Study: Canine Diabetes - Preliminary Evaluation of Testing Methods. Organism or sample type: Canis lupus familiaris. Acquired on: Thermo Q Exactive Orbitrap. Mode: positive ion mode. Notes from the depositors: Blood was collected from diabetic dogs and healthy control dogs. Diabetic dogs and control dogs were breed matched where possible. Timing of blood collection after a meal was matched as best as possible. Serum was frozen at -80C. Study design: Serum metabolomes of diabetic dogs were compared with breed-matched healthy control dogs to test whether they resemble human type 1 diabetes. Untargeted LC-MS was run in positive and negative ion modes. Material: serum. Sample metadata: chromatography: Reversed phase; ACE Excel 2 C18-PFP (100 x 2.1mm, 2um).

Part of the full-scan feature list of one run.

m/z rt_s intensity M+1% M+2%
88.5248 37 2.1e5 - -
100.0242 37 1.9e5 - -
91.5237 37 1.8e5 - -
169.9599 37 1.6e5 - -
99.0033 37 1.6e5 - -
146.1648 37 1.2e6 9 -
120.9807 37 8.3e5 - -
148.9759 37 7.6e5 - -
100.0327 37 6.0e5 - -
167.9630 37 3.3e5 - -
190.9788 37 2.7e5 - -
192.9758 37 1.7e5 - -
214.9168 37 1.7e5 - -
133.0969 37 1.1e6 6 -
116.0704 37 4.5e5 - -
201.9919 37 1.8e5 - -
232.9276 37 1.7e5 - -
130.0861 37 5.6e5 - -
282.9043 37 1.9e5 - -
170.9568 37 6.5e5 - -
193.9732 37 2.3e5 - -
236.9061 37 2.0e5 - -
356.9081 38 9.5e5 5 -
196.9607 38 5.6e5 - -
204.9566 38 4.8e5 13 14
492.8832 38 4.0e5 10 -
272.9437 38 4.0e5 11 -
304.8939 38 2.6e5 - -
168.9662 38 2.5e5 - -
134.9661 38 2.3e5 - -
424.8955 38 6.6e5 8 -
156.0419 38 3.4e5 - -
560.8704 38 2.8e5 - -
628.8578 38 2.1e5 - -
340.9308 38 1.8e5 - -
696.8448 38 1.8e5 - -
156.9483 38 3.7e5 - -
179.1035 38 1.7e5 - -
118.9715 38 1.7e5 - -
224.9351 38 1.6e5 - -
574.8738 39 1.5e5 - -
736.8563 39 9.5e5 11 -
124.0367 39 3.4e5 - -
105.0423 39 3.1e5 - -
137.0569 39 2.8e5 - -
96.0418 39 2.3e5 - -
132.9871 39 2.1e5 - -
123.0414 39 2.0e5 - -
839.3386 39 1.8e5 - -
914.8102 39 1.7e5 - -
846.8237 39 1.6e5 - -
948.8051 39 1.5e5 - -
83.0215 39 9.4e5 - -
804.8435 39 8.4e5 17 -
872.8318 39 7.2e5 14 -
676.8561 39 4.5e5 19 -
940.8188 39 4.4e5 21 -
669.3703 39 3.6e5 41 -
642.8614 39 3.6e5 22 -
710.8494 39 3.4e5 10 -
778.8371 39 2.9e5 - -
153.0519 39 2.8e5 - -
635.3767 39 2.8e5 - -
771.3526 39 2.6e5 - -
805.3458 39 2.5e5 58 -
601.3819 39 2.4e5 49 -
110.0211 39 2.4e5 - -
737.3580 39 2.3e5 46 -
121.0370 39 2.2e5 - -
873.3327 39 2.0e5 - -
532.8935 39 2.0e5 - -
880.8185 39 1.9e5 - -
854.8119 39 1.9e5 - -
446.8866 39 1.3e6 7 9
514.8742 39 5.4e5 12 -
582.8609 39 4.0e5 - -
608.8683 39 3.4e5 19 -
718.8367 39 3.3e5 - -
151.0726 39 3.1e5 - -
703.3645 39 3.1e5 - -
744.8434 39 3.0e5 34 -
650.8488 39 2.9e5 - -
812.8299 39 2.8e5 - -
786.8226 39 2.6e5 - -
258.8993 39 2.5e5 - -
125.0319 39 2.0e5 - -
165.0521 39 1.8e5 - -
167.0673 39 1.8e5 - -
227.3062 39 1.7e5 - -
160.9677 40 5.2e5 - -
629.8604 40 4.5e5 - -
697.8482 40 3.4e5 - -
165.0884 40 3.0e5 - -
765.8356 40 3.0e5 - -
108.9486 40 1.7e5 - -
828.8078 40 1.0e6 - -
694.8299 40 7.0e5 - -
626.8430 40 6.7e5 - -
139.0363 40 2.6e5 - -
504.8449 40 2.3e5 - -
614.8169 40 1.2e6 - -
548.8270 40 1.1e6 - -
682.8045 40 9.9e5 - -
616.8143 40 9.2e5 - -
368.8704 40 7.5e5 - -
674.7726 40 7.3e5 - -
684.8015 40 7.1e5 - -
672.7761 40 6.6e5 - -
750.7919 40 6.2e5 - -
742.7600 40 4.9e5 - -
436.8574 40 4.5e5 - -
370.8677 40 2.9e5 - -
438.8544 40 1.8e5 - -
536.8011 40 1.2e6 - -
538.7982 40 1.1e6 - -
177.0606 40 1.0e6 - -
604.7879 40 9.5e5 - -
606.7854 40 8.8e5 - -
664.7441 40 5.9e5 - -
300.8833 40 5.8e5 - -
732.7318 40 5.0e5 - -
426.8288 40 4.2e5 - -
259.0637 40 3.9e5 - -
414.8489 40 3.9e5 - -
662.7474 40 3.8e5 - -
790.6898 40 3.7e5 - -
540.7954 40 3.6e5 - -
730.7358 40 3.6e5 - -
327.0507 40 3.2e5 - -
428.8260 40 2.9e5 - -
666.7411 40 2.8e5 - -
608.7845 40 2.7e5 - -
302.8800 40 2.5e5 - -
792.6862 40 2.4e5 - -
482.8366 40 2.1e5 - -
676.7700 40 2.0e5 - -
494.8161 40 1.8e5 - -
220.9234 40 1.8e5 - -
788.6934 40 1.7e5 - -
496.8126 40 1.7e5 - -
528.7693 40 1.1e6 - -
596.7566 40 9.5e5 - -
526.7723 40 8.6e5 - -
169.0943 40 8.3e5 - -
654.7149 40 6.3e5 - -
594.7593 40 6.1e5 - -
155.0787 40 5.8e5 - -
346.8618 40 5.0e5 - -
722.7031 40 4.5e5 - -
598.7545 40 3.5e5 - -
724.6989 40 2.8e5 - -
203.2224 40 2.8e5 - -
652.7185 40 2.7e5 - -
720.7069 40 2.5e5 - -
780.6622 40 2.4e5 - -
782.6579 40 2.2e5 - -
486.7848 40 1.8e5 - -
840.6152 40 1.8e5 - -
586.7278 41 9.1e5 - -
656.7137 41 4.2e5 - -
209.0898 41 3.9e5 - -
712.6744 41 3.7e5 23 83
838.6194 41 1.7e5 - -
590.7203 41 1.6e5 - -
462.7790 41 8.9e5 - -
530.7664 41 4.6e5 - -
634.6572 41 4.4e5 - -
328.8012 41 4.0e5 - -
704.6419 41 3.8e5 - -
522.7340 41 2.9e5 - -
624.6279 41 2.9e5 - -
642.6896 41 2.8e5 - -
770.6343 41 2.4e5 - -
772.6296 41 2.4e5 - -
830.5884 41 1.9e5 - -
532.7164 41 1.8e5 - -
706.6394 41 1.7e5 - -
828.5914 41 1.7e5 - -
338.8296 41 1.7e5 - -
898.5764 41 1.5e5 - -
380.7687 41 1.3e6 - -
336.8329 41 1.2e6 - -
440.7244 41 1.2e6 - -
448.7560 41 1.2e6 - -
452.7502 41 1.2e6 - -
508.7118 41 9.9e5 - -
576.6990 41 8.7e5 - -
520.7376 41 8.4e5 - -
510.7090 41 7.7e5 - -
516.7434 41 7.2e5 - -
578.6964 41 7.2e5 - -
644.6865 41 5.9e5 15 78
566.6701 41 5.7e5 - -
438.7274 41 5.6e5 - -
588.7249 41 5.5e5 - -
568.6675 41 5.2e5 - -
506.7146 41 4.9e5 - -
466.7272 41 4.4e5 - -
574.7014 41 4.3e5 - -
636.6547 41 4.2e5 - -
396.7884 41 4.1e5 - -
444.7182 41 4.0e5 - -
702.6456 41 4.0e5 - -
454.7472 41 3.6e5 - -
476.7562 41 3.6e5 - -
512.7059 41 3.1e5 - -
570.6643 41 3.0e5 - -
692.6167 41 3.0e5 - -
192.9983 41 2.9e5 - -
762.6012 41 2.9e5 - -
270.8428 41 2.9e5 - -
694.6128 41 2.8e5 - -
626.6253 41 2.8e5 - -
580.6920 41 2.6e5 - -
468.7245 41 2.6e5 - -
564.6726 41 2.5e5 - -
638.6514 41 2.3e5 - -
464.7765 41 2.1e5 - -
700.6506 41 2.0e5 - -
648.6803 41 1.9e5 - -
79.9897 41 1.9e5 - -
84.9112 41 1.9e5 - -
696.6088 41 1.9e5 - -
820.5592 41 1.8e5 - -
754.5678 41 1.8e5 - -
818.5641 41 1.6e5 - -
764.5978 41 1.6e5 - -
632.6600 41 1.6e5 - -
810.5290 41 1.5e5 - -
750.5761 41 1.5e5 - -
282.8227 41 1.3e6 - -
518.7407 41 1.1e6 - -
404.8202 41 9.1e5 - -
348.8127 41 8.8e5 - -
340.7812 41 7.0e5 - -
406.7715 41 5.6e5 - -
418.7974 41 5.3e5 - -
584.7307 41 5.2e5 - -
386.7594 41 4.3e5 - -
474.7590 41 2.9e5 - -
760.6052 41 2.3e5 - -
524.6858 41 2.3e5 - -
464.7302 41 2.1e5 - -
752.5711 41 2.0e5 - -
592.6733 41 2.0e5 - -
582.6437 41 1.6e5 - -
290.8545 41 1.1e6 - -
350.8098 41 8.4e5 - -
292.8515 41 7.9e5 - -
358.8416 41 6.7e5 - -
122.9243 41 6.4e5 - -
338.7841 41 5.7e5 - -
416.8001 41 5.6e5 - -
226.8614 41 5.5e5 - -
164.9089 41 5.3e5 - -
360.8386 41 4.9e5 - -
185.0417 41 3.5e5 - -
534.7148 41 3.0e5 - -
484.7876 41 2.4e5 - -
284.0012 41 2.3e5 - -
166.9060 41 2.2e5 - -
602.7012 41 2.1e5 - -
544.7434 41 2.1e5 - -
536.7121 41 2.0e5 - -
526.6839 41 1.8e5 - -
294.8490 41 1.7e5 - -
542.7464 41 1.6e5 - -
275.8842 41 1.6e5 - -
355.0567 42 9.0e5 - -
268.0273 42 7.5e5 - -
408.7685 42 7.2e5 - -
114.8929 42 6.8e5 - -
156.8772 42 5.7e5 - -
336.0144 42 5.6e5 - -
265.0875 42 5.2e5 - -
255.9773 42 4.5e5 - -
202.0682 42 3.6e5 - -
238.8410 42 3.1e5 - -
248.8702 42 3.1e5 - -
183.1101 42 2.5e5 - -
214.0559 42 2.5e5 - -
135.9770 42 2.3e5 - -
100.9168 42 2.2e5 - -
240.8384 42 2.2e5 - -
594.6709 42 1.8e5 - -
218.0422 42 1.7e5 - -
584.6415 42 1.7e5 - -
90.9544 42 1.6e5 - -
251.0301 42 1.5e5 - -
285.9875 42 1.5e5 - -
179.0900 42 9.3e5 - -
442.7214 42 9.2e5 - -
398.7395 42 5.2e5 - -
456.6983 42 3.2e5 - -
180.0740 42 3.0e5 - -
396.7432 42 2.9e5 - -
303.0436 42 2.7e5 - -
165.9874 42 2.6e5 - -
138.0524 42 2.2e5 - -
496.6857 42 2.0e5 - -
154.8801 42 8.6e5 - -
214.8357 42 8.3e5 - -
211.1412 42 7.2e5 - -
498.6829 42 6.0e5 - -
500.6800 42 5.9e5 - -
257.9983 42 3.6e5 - -
558.6384 42 3.4e5 - -
502.6766 42 3.4e5 - -
458.6959 42 3.3e5 - -
271.0394 42 2.9e5 - -
556.6410 42 2.9e5 - -
560.6350 42 2.5e5 - -
514.6566 42 2.0e5 - -
614.5990 42 1.9e5 - -
516.6549 42 1.8e5 - -
616.5965 42 1.8e5 - -
315.9569 42 1.6e5 - -
618.5939 42 1.6e5 - -
260.8140 42 1.3e6 - -
488.6542 42 1.3e6 - -
177.0243 42 1.2e6 - -
434.6896 42 1.1e6 - -
376.7310 42 1.1e6 - -
274.7910 42 1.1e6 - -
388.7108 42 1.0e6 - -
428.6986 42 1.0e6 - -
212.8386 42 9.9e5 - -
76.0393 42 9.6e5 - -
492.6482 42 9.1e5 - -
330.7523 42 9.0e5 - -
448.6664 42 8.7e5 - -
318.7724 42 8.0e5 - -
390.7074 42 7.6e5 - -
332.7495 42 7.0e5 - -
446.6694 42 6.9e5 - -
328.7552 42 5.7e5 - -
386.7138 42 4.5e5 - -
216.8330 42 3.2e5 - -
450.6640 42 3.1e5 - -
158.0918 42 2.2e5 - -
334.7467 42 1.7e5 - -
196.0310 42 1.7e5 - -
325.8857 42 1.6e5 - -
176.1154 42 1.1e6 - -
227.9436 42 8.1e5 - -
285.9018 42 6.8e5 - -
157.0735 42 6.6e5 - -
116.0705 42 6.0e5 - -
496.8386 42 4.9e5 - -
492.8451 42 4.6e5 - -
287.8993 42 4.3e5 - -
171.0163 42 4.2e5 - -
185.9595 42 4.1e5 - -
343.8604 42 3.8e5 - -
112.0868 42 3.8e5 - -
70.0650 42 3.7e5 - -
207.9714 42 3.7e5 - -
96.0679 42 3.3e5 - -
345.8575 42 3.2e5 - -
229.9406 42 3.2e5 - -
109.0758 42 3.0e5 - -
112.0366 42 2.8e5 - -
138.1024 42 2.6e5 - -
461.7754 42 2.4e5 - -
255.0589 42 2.3e5 - -
172.0575 42 2.2e5 - -
237.9723 42 2.2e5 - -
146.0812 42 2.2e5 - -
221.0631 42 1.5e5 - -
224.1124 43 1.0e6 - -
494.8418 43 9.9e5 - -
306.9567 43 9.9e5 - -
250.9953 43 7.1e5 - -
308.9533 43 6.5e5 - -
366.9125 43 6.1e5 - -
364.9152 43 5.1e5 - -
259.0272 43 4.6e5 - -
221.9876 43 4.4e5 - -
316.9854 43 4.4e5 - -
380.9218 43 4.1e5 - -
322.9626 43 3.9e5 - -
424.8710 43 3.3e5 - -
264.9724 43 3.1e5 - -
422.8735 43 2.5e5 - -
482.8289 43 2.4e5 - -
480.8329 43 2.4e5 - -
184.1080 43 2.4e5 - -
184.0728 43 2.3e5 - -
334.9423 43 2.3e5 - -
328.9975 43 2.2e5 - -
171.9810 43 1.8e5 - -
336.9395 43 1.7e5 - -
174.1232 43 1.6e5 - -
208.0477 43 1.2e6 - -
207.0135 43 1.0e6 - -
225.0337 43 7.7e5 - -
150.0756 43 7.0e5 - -
350.0483 43 5.0e5 - -
429.0611 43 3.7e5 - -
408.0065 43 3.1e5 - -
